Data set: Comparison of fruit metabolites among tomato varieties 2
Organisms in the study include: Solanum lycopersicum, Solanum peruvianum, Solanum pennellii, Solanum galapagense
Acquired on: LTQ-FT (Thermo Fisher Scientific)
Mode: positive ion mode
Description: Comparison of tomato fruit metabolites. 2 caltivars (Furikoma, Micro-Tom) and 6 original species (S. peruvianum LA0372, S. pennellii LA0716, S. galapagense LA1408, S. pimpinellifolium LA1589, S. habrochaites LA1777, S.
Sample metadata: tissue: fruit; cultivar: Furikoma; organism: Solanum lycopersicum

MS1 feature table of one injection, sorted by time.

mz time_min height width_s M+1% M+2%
266.233 34.72 8.1e4 25 16 -
266.233 34.97 5.4e4 12 - -
469.355 35.04 4.6e4 396 - -
376.039 35.07 4.4e5 8 16 -
376.038 35.14 4.7e5 72 - -
379.039 35.14 6.9e4 16 - -
236.184 35.17 6.7e4 39 - -
249.207 35.20 4.4e4 12 - -
266.233 35.27 5.5e4 14 - -
379.039 35.30 6.7e4 18 9 -
376.038 35.37 4.5e5 20 - -
236.184 35.50 6.4e4 6 - -
377.042 35.53 7.0e4 27 - -
378.039 35.53 3.9e4 39 - -
379.038 35.59 6.8e4 8 - -
236.184 35.62 6.3e4 10 - -
249.206 35.66 4.3e4 21 15 -
266.233 35.69 4.7e4 6 - -
379.039 35.72 7.4e4 71 - -
236.184 35.72 6.5e4 13 - -
376.038 35.75 4.8e5 25 15 -
266.233 35.88 4.7e4 19 - -
609.270 35.94 9.2e4 584 - -
540.947 35.97 8.9e4 715 - -
609.291 35.97 3.9e4 979 - -
266.233 36.13 4.8e4 58 - -
249.206 36.13 3.8e4 27 - -
235.180 36.19 5.0e5 96 - -
377.042 36.19 7.6e4 37 - -
610.285 36.22 1.7e5 1169 - -
235.181 36.25 4.7e5 6 - -
327.008 36.25 1.2e5 15 10 96
378.036 36.27 4.7e5 6 - -
331.003 36.27 3.9e4 8 - -
810.917 36.33 2.0e5 1220 - -
236.184 36.38 6.1e4 10 - -
378.036 36.41 4.6e5 9 - -
235.181 36.50 5.0e5 31 - -
378.036 36.53 4.7e5 7 - -
378.036 36.78 5.0e5 9 - -
378.035 36.84 5.0e5 37 - -
235.181 36.97 4.6e5 7 15 -
235.181 37.03 5.2e5 26 14 -
810.416 37.03 2.4e5 1209 - -
378.035 37.06 5.3e5 22 - -
266.233 37.12 4.3e4 13 - -
478.294 37.15 6.6e4 9 21 -
541.282 37.33 3.8e4 276 - -
540.948 37.36 9.1e4 330 - -
377.042 37.36 7.9e4 64 - -
266.233 37.42 4.1e4 22 - -
378.035 37.51 5.4e5 31 - -
235.181 37.51 5.0e5 7 14 -
380.033 37.54 1.5e5 383 15 -
378.036 37.57 4.6e5 7 - -
235.181 37.63 5.5e5 32 - -
379.039 37.66 8.0e4 222 - -
235.181 37.69 5.2e5 14 - -
478.294 37.81 4.9e4 11 21 -
235.181 37.93 5.0e5 14 - -
377.042 37.93 7.7e4 56 - -
432.239 38.01 1.1e5 12 21 -
1023.489 38.01 7.1e4 12 64 20
790.245 38.01 7.0e4 12 35 99
846.445 38.01 4.7e4 8 40 -
415.212 38.04 1.9e5 10 21 -
235.181 38.10 5.2e5 19 - -
540.613 38.10 1.2e5 898 - -
1101.697 38.21 5.2e4 1158 - -
778.542 38.45 7.2e4 186 50 -
786.609 38.59 4.1e4 553 - -
235.181 38.62 5.0e5 9 - -
377.043 38.65 8.1e4 12 - -
235.181 38.74 5.2e5 38 15 -
520.341 38.82 9.3e4 12 27 -
235.181 38.94 5.2e5 7 - -
378.039 39.05 4.2e4 111 21 -
235.181 39.11 4.7e5 9 - -
380.034 39.17 1.3e5 9 - -
235.181 39.31 5.7e5 33 13 -
377.042 39.40 8.1e4 69 - -
520.341 39.66 9.9e4 13 25 -
235.181 39.83 5.7e5 34 - -
378.039 39.88 4.2e4 28 - -
454.295 39.94 7.2e4 12 25 -
236.184 40.11 7.5e4 29 - -
380.034 40.14 1.3e5 7 17 -
235.181 40.20 5.6e5 9 - -
377.042 40.20 7.8e4 142 - -
235.181 40.26 5.4e5 50 - -
785.573 40.29 3.7e4 197 - -
380.034 40.34 1.1e5 9 19 -
236.185 40.40 6.9e4 7 - -
786.595 40.68 4.4e4 246 - -
759.557 40.82 4.5e4 24 - -
784.569 40.93 6.1e4 292 - -
235.181 41.02 5.0e5 8 - -
378.040 41.16 3.9e4 13 - -
338.343 41.24 4.3e4 35 31 -
784.588 41.40 6.2e5 408 42 -
338.343 41.54 4.8e4 51 - -
758.588 41.73 7.1e4 341 - -
235.182 41.76 5.0e4 41 - -
235.181 41.79 5.7e5 48 - -
380.034 41.81 1.3e5 10 - -
378.040 41.87 4.0e4 21 - -
377.043 42.03 7.2e4 20 - -
758.572 42.22 1.4e6 354 - -
377.043 42.31 7.2e4 25 - -
236.184 42.33 7.4e4 31 - -
759.576 42.47 6.1e5 341 - -
760.581 42.80 1.5e5 310 - -
758.554 42.83 1.6e5 316 - -
377.043 42.88 8.0e4 25 - -
610.289 42.94 1.2e5 51 - -
496.342 42.99 9.2e4 17 17 -
236.185 42.99 6.7e4 10 - -
236.185 43.32 6.4e4 13 - -
378.040 43.32 4.1e4 104 - -
236.184 43.41 7.7e4 36 - -
937.597 43.51 2.2e5 44 54 -
954.624 43.51 1.2e5 48 50 -
1118.738 43.51 4.7e4 122 - -
775.541 43.54 3.2e5 48 47 -
613.486 43.60 3.3e5 46 41 -
613.473 43.60 4.6e4 39 - -
377.043 43.66 8.0e4 146 - -
1119.740 43.72 3.9e4 66 31 -
759.557 43.75 5.7e4 154 - -
235.181 43.81 5.3e5 10 15 -
609.288 43.88 2.9e5 17 - -
235.181 44.15 5.8e5 144 13 -
235.181 44.46 5.1e5 11 - -
379.040 44.49 7.0e4 203 - -
236.184 44.64 8.0e4 26 - -
379.040 44.80 7.2e4 30 7 -
235.181 44.83 5.6e5 22 - -
378.040 44.92 3.9e4 46 - -
772.591 45.14 5.2e4 203 - -
235.181 45.17 5.6e5 9 15 -
379.040 45.20 7.5e4 66 12 -
235.181 45.23 6.3e5 75 - -
235.181 45.39 5.6e5 11 - -
378.040 45.58 4.2e4 89 - -
236.184 45.70 8.0e4 26 - -
236.184 45.89 7.9e4 21 - -
236.184 46.29 8.3e4 15 - -
236.185 46.38 8.1e4 11 - -
379.039 46.56 7.1e4 29 - -
236.184 46.59 9.0e4 25 - -
377.042 46.72 7.8e4 79 - -
235.181 46.77 5.3e5 9 - -
380.034 46.86 1.3e5 12 - -
235.181 46.95 6.2e5 56 13 1
377.042 46.95 7.6e4 11 - -
716.509 47.12 4.6e4 134 - -
236.184 47.33 8.5e4 20 - -
379.040 47.33 7.0e4 143 - -
377.043 47.36 6.3e4 12 - -
716.525 47.42 4.1e5 156 39 -
718.533 47.57 3.8e4 130 - -
377.042 47.63 7.5e4 75 - -
235.181 47.66 6.2e5 71 1 -
236.184 47.66 8.3e4 30 - -
236.185 47.95 7.7e4 13 - -
235.181 48.19 6.1e5 40 14 -
380.034 48.22 1.3e5 11 - -
236.185 48.34 7.1e4 7 - -
610.291 48.37 1.3e5 11 - -
380.035 48.37 1.2e5 7 - -
236.185 48.77 6.9e4 11 - -
378.040 48.98 4.2e4 138 15 -
235.181 49.02 5.8e5 8 - -
377.042 49.08 7.5e4 55 - -
235.181 49.11 6.0e5 44 - -
236.184 49.24 8.3e4 23 - -
738.510 49.46 5.6e4 72 - -
235.181 49.59 5.8e5 14 - -
379.040 49.62 7.4e4 203 - -
236.184 49.69 8.2e4 61 - -
235.181 49.72 6.2e5 65 14 -
235.181 50.15 5.8e5 8 - -
380.034 50.32 1.4e5 12 - -
377.042 50.32 7.9e4 177 - -
378.039 50.39 4.0e4 42 - -
235.181 50.42 5.8e5 18 - -
378.040 50.75 4.0e4 19 15 -
235.181 50.97 6.1e5 38 14 -
379.040 51.10 5.9e4 13 - -
378.040 51.19 3.9e4 11 - -
236.184 51.25 7.9e4 7 - -
785.595 51.55 6.7e4 151 17 -
782.572 51.61 5.3e5 116 - -
236.184 51.61 7.8e4 16 - -
378.040 51.61 3.7e4 18 - -
235.181 51.74 5.8e5 9 13 -
235.181 51.80 6.0e5 65 13 -
783.576 51.80 2.5e5 115 10 -
782.553 51.83 5.4e4 81 47 -
377.043 52.13 6.0e4 11 - -
